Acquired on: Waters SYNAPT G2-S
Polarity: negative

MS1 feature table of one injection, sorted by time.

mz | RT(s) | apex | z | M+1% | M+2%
263.150 | 172 | 1.4e3 | - | - | -
295.130 | 172 | 1.4e3 | - | - | -
469.058 | 172 | 1.2e3 | - | - | -
405.213 | 172 | 1.1e3 | - | - | -
270.008 | 172 | 9.7e2 | - | - | -
244.120 | 172 | 9.5e2 | - | - | -
304.123 | 172 | 9.0e2 | - | - | -
111.008 | 172 | 8.1e2 | - | - | -
465.104 | 172 | 7.0e2 | - | - | -
358.199 | 172 | 7.0e2 | - | - | -
255.124 | 172 | 5.7e2 | - | - | -
491.086 | 172 | 5.5e2 | - | - | -
433.211 | 172 | 4.9e2 | - | - | -
259.065 | 172 | 3.1e2 | - | - | -
303.145 | 172 | 3.0e2 | - | - | -
549.164 | 173 | 5.1e3 | - | - | -
373.114 | 173 | 1.5e3 | - | - | -
257.103 | 173 | 1.3e3 | - | - | -
367.144 | 173 | 1.0e3 | - | - | -
245.139 | 173 | 9.4e2 | - | - | -
251.104 | 173 | 7.5e2 | - | - | -
237.079 | 173 | 7.3e2 | - | - | -
441.178 | 173 | 7.1e2 | - | - | -
269.150 | 173 | 6.8e2 | - | - | -
413.146 | 173 | 6.7e2 | - | - | -
296.009 | 173 | 5.3e2 | - | - | -
288.091 | 173 | 4.4e2 | - | - | -
220.001 | 173 | 3.2e2 | - | - | -
389.181 | 173 | 3.0e2 | - | - | -
153.092 | 174 | 2.2e3 | - | - | -
283.155 | 174 | 2.1e3 | - | - | -
127.113 | 174 | 1.4e3 | - | - | -
419.191 | 174 | 1.3e3 | - | - | -
440.159 | 174 | 1.0e3 | - | - | -
505.135 | 174 | 8.8e2 | - | - | -
326.160 | 174 | 3.6e2 | - | - | -
335.172 | 175 | 3.7e3 | - | - | -
319.140 | 175 | 3.6e3 | - | - | -
229.109 | 175 | 2.8e3 | - | - | -
547.147 | 175 | 2.5e3 | - | - | -
